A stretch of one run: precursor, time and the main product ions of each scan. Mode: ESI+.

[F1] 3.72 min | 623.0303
217.133	58
235.145	11
245.128	50
263.139	20
360.192	24
393.969	18
415.970	12
455.984	11
475.994	13
477.991	34
540.006	87
541.008	9
558.014	26
623.031	100

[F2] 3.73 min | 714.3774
115.094	6
116.075	6
195.112	6
215.141	18
217.118	6
229.154	15
230.116	8
235.118	6
244.128	18
286.176	10
326.202	6
465.245	7
616.311	10
714.380	100

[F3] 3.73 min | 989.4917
212.103	23
229.153	25
244.133	10
261.125	16
376.187	17
428.202	9
440.252	100
441.247	20
530.296	12
531.303	11
550.245	13
552.277	10
584.213	9
989.491	28

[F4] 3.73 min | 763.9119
173.132	11
215.139	100
216.141	12
229.156	13
230.110	19
245.126	12
316.185	16
344.183	18
453.243	22
530.288	10
653.361	48
654.361	26
664.366	15
760.407	14

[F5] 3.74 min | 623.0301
217.134	24
245.128	25
263.139	10
331.955	8
360.190	10
393.973	12
413.975	7
455.988	12
475.993	13
477.990	25
540.006	84
541.009	9
558.016	23
623.031	100

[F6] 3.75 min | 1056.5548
229.154	24
284.130	17
369.209	12
397.211	25
496.277	16
530.298	42
531.298	13
610.319	17
709.388	14
838.429	17
839.426	19
843.450	43
844.455	21
1056.557	100

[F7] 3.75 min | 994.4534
229.156	12
261.122	41
376.185	100
377.189	26
489.269	18
505.206	13
506.193	10
601.271	13
602.274	9
618.288	26
619.277	54
620.273	17
879.390	11
994.458	29

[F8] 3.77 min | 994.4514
261.123	48
376.187	100
377.185	9
489.273	18
505.210	8
506.192	13
573.263	11
591.292	9
601.263	15
618.285	28
619.275	62
620.274	21
879.391	18
994.453	29

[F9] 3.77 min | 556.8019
155.083	11
171.148	20
201.125	12
217.128	15
227.103	15
229.154	24
230.114	100
235.149	13
245.135	14
263.138	15
332.146	22
337.227	16
360.193	36
365.213	19

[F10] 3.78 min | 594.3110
214.127	12
215.141	18
228.133	12
229.157	14
235.138	9
244.128	17
245.112	100
284.122	11
286.175	9
317.142	10
318.130	21
337.223	14
365.213	10
583.314	19

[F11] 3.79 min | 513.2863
148.061	4
171.149	21
199.144	11
227.102	6
245.113	100
246.117	13
342.180	16
343.183	3
358.211	4
427.271	6
455.264	18
456.267	6
472.291	10
486.270	5

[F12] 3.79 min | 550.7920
136.075	9
183.148	5
213.086	9
217.132	7
230.114	100
231.116	11
235.145	13
245.129	8
263.141	8
337.224	15
338.227	5
365.218	21
366.221	6
399.204	4

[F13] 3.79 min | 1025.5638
245.115	3
373.171	9
455.261	3
583.324	14
584.328	5
653.406	9
654.406	3
781.460	40
782.463	16
783.472	5
827.431	68
828.434	38
829.434	11
1025.568	100

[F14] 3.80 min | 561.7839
136.075	22
183.148	7
213.088	9
215.137	8
217.133	29
230.114	100
231.115	10
235.143	44
244.128	9
245.130	21
263.140	20
337.218	9
360.197	7
365.221	21

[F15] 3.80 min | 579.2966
132.101	20
167.082	14
183.148	6
186.123	8
212.103	9
229.155	100
230.116	14
235.142	6
244.125	8
245.113	8
288.108	7
326.170	6
326.202	11
440.250	10

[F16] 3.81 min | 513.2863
120.081	4
171.149	23
199.145	10
217.134	5
227.103	6
245.114	100
246.117	11
342.182	15
358.213	5
427.269	7
455.265	20
456.269	6
472.292	10
486.271	6

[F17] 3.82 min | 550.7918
136.076	13
155.082	7
183.150	6
213.087	11
217.134	6
230.114	100
231.118	11
235.144	14
245.129	5
252.134	6
263.138	8
337.223	24
365.217	22
399.202	5

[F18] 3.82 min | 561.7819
136.076	35
217.133	49
218.137	8
229.152	14
230.114	100
231.120	13
235.141	47
236.147	18
244.132	9
245.130	20
263.140	22
337.225	19
360.189	15
365.218	17

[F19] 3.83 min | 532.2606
146.027	9
155.081	15
186.125	9
217.134	8
229.155	100
230.159	30
245.122	14
284.133	8
302.147	10
326.176	10
397.201	9
530.264	8
530.296	11
532.253	25

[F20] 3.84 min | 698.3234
184.107	6
189.087	4
217.082	29
229.155	100
230.112	7
230.157	20
245.109	4
288.117	19
309.145	5
440.251	26
441.253	11
619.273	5
647.305	5
698.316	5

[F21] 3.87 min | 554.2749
116.071	14
136.076	13
211.140	9
213.088	10
217.133	11
230.113	100
231.118	18
235.143	18
236.149	8
245.128	12
326.208	9
337.225	23
338.227	9
365.220	14

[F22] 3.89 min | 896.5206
226.116	10
229.151	12
230.113	13
250.120	10
342.186	14
428.207	15
429.215	10
583.334	21
653.397	25
698.389	100
699.390	34
781.464	33
782.474	13
896.524	36

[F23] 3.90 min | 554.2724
116.072	22
155.081	11
183.147	21
211.144	15
213.086	15
229.154	19
230.115	100
231.116	18
233.131	13
235.144	13
245.124	17
337.224	18
360.193	10
365.218	28

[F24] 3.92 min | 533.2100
104.051	6
146.027	74
148.027	6
164.041	6
183.150	13
213.129	7
217.140	6
219.113	6
229.065	24
229.155	100
230.163	14
233.128	7
277.066	10
286.142	6

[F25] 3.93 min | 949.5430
159.113	7
213.123	100
214.122	12
215.139	17
229.157	6
230.112	9
245.118	9
314.205	6
332.139	6
392.187	6
442.267	6
653.366	9
907.339	7
947.527	6

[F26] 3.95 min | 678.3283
120.082	16
183.150	15
199.070	19
213.122	54
214.130	12
215.139	10
229.155	100
244.124	16
270.105	13
326.209	9
341.183	16
342.181	9
440.244	17
647.300	11

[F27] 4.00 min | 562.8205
118.087	17
171.150	48
199.107	37
199.144	42
227.103	62
229.119	12
245.116	22
326.171	16
342.181	19
344.181	100
345.184	19
455.265	27
472.291	16
486.273	10

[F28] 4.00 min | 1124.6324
344.183	3
455.263	3
472.240	7
583.328	7
584.329	3
653.405	4
781.459	23
782.461	13
783.467	5
827.424	3
926.496	43
927.501	21
928.501	6
1124.635	100

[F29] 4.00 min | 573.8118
118.088	14
171.149	98
195.114	17
199.109	28
199.145	100
227.103	40
229.155	14
230.113	42
344.181	70
345.182	15
426.216	13
474.744	97
475.244	48
475.745	17

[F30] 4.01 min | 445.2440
127.087	10
136.076	100
155.083	39
217.135	44
229.155	85
235.144	65
245.128	38
246.129	13
254.148	10
263.139	30
286.176	30
383.228	34
384.234	14
399.206	29

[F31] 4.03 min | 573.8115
171.149	100
172.152	15
199.107	23
199.143	96
217.133	14
227.103	50
229.153	15
230.112	14
326.167	15
342.183	19
344.182	74
345.185	18
474.743	75
475.248	39

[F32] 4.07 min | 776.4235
229.157	8
230.113	8
245.112	100
246.113	9
296.195	7
331.165	11
355.161	6
373.162	7
583.322	17
626.351	16
707.403	11
725.415	42
726.427	15
733.664	6

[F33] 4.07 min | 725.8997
230.116	11
244.129	6
245.114	100
246.119	6
296.199	10
355.160	5
373.171	6
441.247	6
508.287	5
583.317	12
606.360	5
624.364	14
625.357	9
724.380	5

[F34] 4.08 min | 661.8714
148.059	3
229.154	4
230.114	11
245.113	100
246.113	16
298.181	4
344.183	5
360.194	3
373.176	4
455.258	5
468.319	3
496.316	9
583.326	6
584.326	4

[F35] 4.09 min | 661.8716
86.096	5
101.072	3
230.111	3
242.151	4
245.113	100
246.117	11
342.181	3
373.168	2
397.246	6
455.269	3
496.316	9
497.311	2
583.323	11
584.327	3

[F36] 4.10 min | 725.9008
230.113	7
245.113	100
246.116	4
247.117	5
356.140	4
455.263	4
473.300	4
496.307	4
525.302	4
583.326	8
584.324	7
606.364	6
624.377	13
723.391	4

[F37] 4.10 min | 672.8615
199.109	8
229.153	10
245.113	100
246.115	7
296.192	5
298.176	9
397.242	16
455.266	6
473.274	49
474.279	23
496.307	15
497.326	5
583.315	9
672.863	5

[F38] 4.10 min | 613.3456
131.116	7
201.120	13
215.141	8
229.155	10
244.128	7
245.112	100
246.117	6
247.124	7
342.177	6
344.179	10
395.258	12
455.260	11
583.322	8
584.328	11

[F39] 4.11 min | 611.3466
141.101	6
169.134	9
197.127	9
213.119	6
227.109	6
229.151	10
245.112	100
246.115	9
342.184	8
344.181	6
395.255	6
473.288	7
583.329	11
584.346	7

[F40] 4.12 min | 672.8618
86.097	8
169.139	4
229.156	10
245.113	100
246.116	13
280.163	5
296.199	8
298.178	7
397.246	13
469.322	5
473.276	62
474.279	10
496.314	11
583.330	6

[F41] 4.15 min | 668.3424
229.158	15
230.115	12
244.130	21
245.118	28
296.195	8
298.176	7
341.181	18
342.183	9
360.200	9
367.261	7
376.217	7
473.280	100
474.280	18
622.027	11

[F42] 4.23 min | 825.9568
227.107	11
229.153	22
245.115	9
331.159	11
344.181	100
345.183	15
395.266	13
430.229	11
583.317	14
626.347	11
627.348	10
707.412	11
725.419	70
726.421	45

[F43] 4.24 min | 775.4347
151.086	6
229.114	7
244.126	9
247.121	6
344.182	100
345.186	9
395.262	6
455.212	9
525.303	17
606.356	12
607.338	8
624.372	48
625.378	18
701.340	7

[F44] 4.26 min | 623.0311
331.954	12
351.959	8
353.957	6
393.970	20
413.977	12
415.973	13
455.986	18
457.982	6
475.995	24
477.989	40
540.007	98
541.009	12
558.017	33
623.030	100

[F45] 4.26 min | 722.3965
199.106	7
227.101	13
298.173	11
299.178	8
326.171	6
344.181	100
345.185	10
397.247	21
454.227	5
496.313	22
497.310	7
498.314	6
583.321	8
584.316	5

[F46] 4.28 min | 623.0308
289.942	5
331.956	10
351.962	7
393.969	23
413.977	10
415.972	12
455.987	20
457.986	8
475.994	20
477.989	40
540.005	100
541.010	12
558.016	34
623.032	96

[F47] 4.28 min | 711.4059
199.106	5
227.104	21
247.127	4
326.170	8
344.182	100
345.185	17
346.187	4
397.246	7
468.321	4
472.236	7
496.315	14
497.309	7
583.322	14
584.325	7

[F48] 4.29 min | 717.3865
227.100	14
229.153	9
245.114	100
246.118	8
344.180	41
409.209	24
410.216	11
496.337	8
508.278	35
509.288	8
583.325	40
584.328	9
585.315	6
607.339	20

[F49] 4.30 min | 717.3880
148.064	8
245.114	100
246.116	7
342.179	11
344.182	20
381.212	10
409.210	31
480.288	8
508.275	35
509.277	10
583.324	36
584.338	8
607.339	15
608.337	6

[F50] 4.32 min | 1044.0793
230.114	6
245.115	100
246.117	5
373.189	6
486.255	6
583.317	8
827.442	25
828.442	19
829.430	8
865.392	6
997.842	6

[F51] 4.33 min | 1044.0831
213.122	4
245.113	100
246.117	8
373.170	11
486.253	4
535.327	4
583.318	8
584.328	3
683.408	5
827.421	24
828.429	20
865.508	3
927.491	4
1044.082	7

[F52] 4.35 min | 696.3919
155.116	4
169.143	6
200.139	34
201.143	5
228.132	9
229.131	5
245.113	100
246.118	12
261.159	5
326.203	5
455.275	7
583.322	16
584.331	6
682.405	4

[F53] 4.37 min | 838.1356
245.112	100
246.118	9
373.177	5
395.261	6
455.274	7
583.322	19
584.337	10
636.316	5
644.010	7
653.365	13
654.331	6
654.377	7
827.444	8
829.423	5

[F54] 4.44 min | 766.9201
116.073	10
227.108	13
245.116	14
344.182	100
409.214	29
455.270	13
480.275	29
508.278	84
509.280	23
510.286	13
583.330	31
584.325	23
607.342	27
608.350	24

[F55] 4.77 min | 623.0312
331.955	10
351.960	7
353.956	5
393.971	18
413.979	11
415.972	15
455.987	17
457.981	6
475.994	19
477.990	34
540.007	91
541.007	12
558.016	29
623.031	100

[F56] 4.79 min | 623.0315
290.927	5
331.954	10
351.958	6
393.970	19
413.976	11
415.973	16
455.988	17
457.983	6
475.993	21
477.991	40
540.007	100
541.008	11
558.016	32
623.032	96

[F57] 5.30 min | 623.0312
331.956	8
352.946	7
353.959	6
393.972	23
413.978	16
415.973	15
455.987	18
457.983	7
475.995	22
477.990	44
540.007	100
541.007	10
558.018	38
623.031	99

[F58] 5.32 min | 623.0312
331.955	12
351.962	7
373.961	6
393.971	21
413.975	12
415.973	16
455.986	15
457.986	6
475.995	21
477.989	37
540.005	95
541.007	10
558.018	29
623.031	100

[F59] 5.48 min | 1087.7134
561.328	2
566.341	100
567.346	36
568.348	8
1085.712	3
1087.712	21

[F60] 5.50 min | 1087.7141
544.365	3
564.325	5
566.343	100
567.345	39
568.351	7
1083.703	2
1087.712	21

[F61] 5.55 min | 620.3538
289.942	5
291.937	6
331.954	10
351.959	7
393.969	16
413.975	8
415.971	15
455.985	18
457.983	8
475.994	19
477.989	47
540.005	100
541.011	8
558.016	34

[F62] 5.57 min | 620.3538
289.945	5
331.955	8
351.960	7
393.975	17
413.978	13
415.972	17
455.986	18
457.980	7
475.993	19
477.989	39
478.989	7
540.007	100
541.011	10
558.020	34

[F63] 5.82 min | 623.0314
291.940	6
331.954	7
351.963	7
393.973	16
413.976	16
415.974	15
455.985	16
475.993	20
477.991	42
540.005	99
541.007	16
558.017	31
559.023	6
623.033	100

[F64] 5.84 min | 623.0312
289.946	6
331.952	11
351.959	6
393.971	19
413.977	15
415.973	13
455.988	20
457.991	5
475.994	17
477.989	37
540.007	82
541.009	10
558.020	29
623.032	100

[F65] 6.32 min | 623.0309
329.957	4
331.955	9
351.961	5
393.971	22
413.977	9
415.972	15
455.987	17
457.990	5
475.993	17
477.988	31
540.007	100
541.008	12
558.015	33
623.032	81

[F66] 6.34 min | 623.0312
289.945	6
331.955	8
351.961	7
393.971	24
413.978	14
415.972	16
455.987	16
457.982	7
475.995	24
477.989	42
540.007	100
541.005	13
558.016	28
623.033	100

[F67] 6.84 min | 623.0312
289.943	6
331.952	7
351.956	8
393.971	17
395.966	6
413.975	15
415.970	15
455.988	17
475.992	24
477.989	37
540.005	94
541.008	13
558.016	27
623.032	100

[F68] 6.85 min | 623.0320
331.954	10
351.958	10
393.972	23
413.977	11
415.976	19
455.985	20
475.991	16
477.990	41
478.991	5
540.006	100
541.008	14
558.018	29
559.023	5
623.030	86

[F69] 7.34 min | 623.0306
331.954	6
351.961	8
353.953	6
393.970	19
413.981	15
415.974	14
455.987	20
457.981	8
475.996	22
477.989	41
540.005	90
541.012	13
558.016	33
623.031	100

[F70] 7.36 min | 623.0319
269.936	7
331.952	8
351.959	8
393.971	22
413.973	14
415.970	17
455.983	21
457.983	7
475.993	18
477.990	30
540.005	100
541.005	12
558.017	35
623.031	98

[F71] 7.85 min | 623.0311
289.939	6
331.954	9
351.961	9
393.969	21
395.975	5
413.977	11
415.970	16
455.987	18
475.994	21
477.989	45
540.008	93
541.010	15
558.021	33
623.033	100

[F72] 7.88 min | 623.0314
329.956	6
331.956	16
351.960	13
393.974	19
413.977	16
415.973	15
455.990	21
457.978	7
475.992	23
477.988	44
540.005	99
541.010	14
558.017	36
623.033	100

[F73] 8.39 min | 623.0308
274.932	6
331.955	17
351.959	12
393.970	23
413.976	12
415.970	11
455.985	18
457.988	9
475.993	18
477.989	37
540.005	100
541.010	10
558.016	30
623.031	100

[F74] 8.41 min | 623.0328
289.940	6
331.953	12
351.960	9
353.958	6
393.970	22
413.977	16
415.972	14
455.987	24
475.991	21
477.988	35
540.006	100
541.010	11
558.016	30
623.032	92

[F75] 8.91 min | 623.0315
331.956	9
351.959	7
353.954	7
393.970	23
413.970	9
415.973	13
455.987	21
457.979	7
475.992	27
477.991	35
540.007	93
541.011	14
558.015	23
623.032	100

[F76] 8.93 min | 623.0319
125.992	5
331.955	14
351.957	7
393.972	26
413.978	14
415.973	18
455.989	19
457.984	5
475.996	27
477.989	45
540.005	100
541.008	12
558.017	36
623.030	89

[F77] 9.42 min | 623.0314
331.954	8
351.961	9
353.954	6
393.972	20
395.966	7
413.977	11
415.975	11
455.990	22
475.993	28
477.988	39
540.007	100
541.010	12
558.016	30
623.034	100

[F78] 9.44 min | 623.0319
331.954	9
333.951	6
351.962	10
393.972	20
413.979	12
415.972	14
455.987	16
457.984	8
475.997	22
477.991	44
540.007	96
541.012	7
558.019	37
623.033	100

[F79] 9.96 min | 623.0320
289.944	8
331.954	10
351.959	8
393.972	19
413.978	13
415.974	17
455.989	20
475.995	21
477.990	47
540.006	94
541.009	12
558.016	31
559.022	6
623.033	100

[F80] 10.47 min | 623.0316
269.941	4
331.952	7
351.959	7
393.969	20
413.980	10
415.972	13
455.987	15
457.980	7
475.993	15
477.988	31
540.007	83
541.007	8
558.015	25
623.032	100

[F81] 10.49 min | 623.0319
289.941	5
331.955	7
351.958	7
393.972	20
413.977	13
415.973	14
455.989	16
457.982	8
475.993	15
477.989	36
540.006	100
541.008	10
558.017	26
623.033	92

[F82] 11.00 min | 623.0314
289.945	8
291.940	6
331.954	10
351.961	7
393.969	21
413.977	9
415.973	12
455.991	27
475.998	17
477.989	40
540.007	92
541.012	7
558.016	32
623.031	100

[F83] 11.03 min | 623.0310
331.956	14
351.960	7
393.972	22
413.979	12
415.974	11
455.989	17
457.983	7
475.993	26
477.989	36
540.007	100
541.005	11
558.018	37
621.412	7
623.035	94

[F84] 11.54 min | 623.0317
289.941	8
351.959	9
393.972	13
395.964	10
413.979	15
415.974	8
455.988	15
475.992	23
477.992	47
540.006	100
541.013	8
558.013	34
621.401	12
623.032	94

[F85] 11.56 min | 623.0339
331.958	16
351.955	13
353.954	12
393.966	16
413.974	20
415.967	10
455.984	16
475.998	27
477.985	51
540.007	100
541.014	10
558.014	25
621.413	11
623.031	99

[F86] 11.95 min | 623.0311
115.967	21
125.107	20
161.021	23
272.977	19
339.001	20
349.971	22
371.969	24
453.206	22
477.991	58
524.951	21
540.004	99
558.028	29
621.411	73
623.028	100

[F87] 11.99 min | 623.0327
188.009	15
208.935	20
281.047	13
311.959	12
331.949	39
413.984	16
453.211	19
455.999	18
478.000	22
537.192	14
539.998	55
558.012	13
621.405	34
623.026	100

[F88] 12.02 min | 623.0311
180.977	26
198.995	21
248.979	24
270.980	20
326.063	20
393.971	26
413.976	22
455.985	19
475.979	34
540.010	53
621.407	71
623.039	100

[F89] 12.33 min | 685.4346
177.070	3
273.065	2
430.917	3
685.436	100

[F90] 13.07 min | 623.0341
90.971	20
216.923	47
226.949	26
227.931	15
294.940	19
311.954	20
393.974	28
453.208	29
455.996	24
475.990	23
477.996	25
540.000	100
621.413	85
623.029	71

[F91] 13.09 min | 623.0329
120.983	45
125.991	36
158.964	39
162.999	29
211.966	32
216.917	39
258.957	30
393.961	44
415.963	44
453.208	26
476.002	39
477.983	31
540.003	100
621.404	95

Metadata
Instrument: maXis
Sample: treatment: Leucochoic acid; setting: bioreactor; time: 24 h
Dataset: Bile Acid Bioreactor Samples
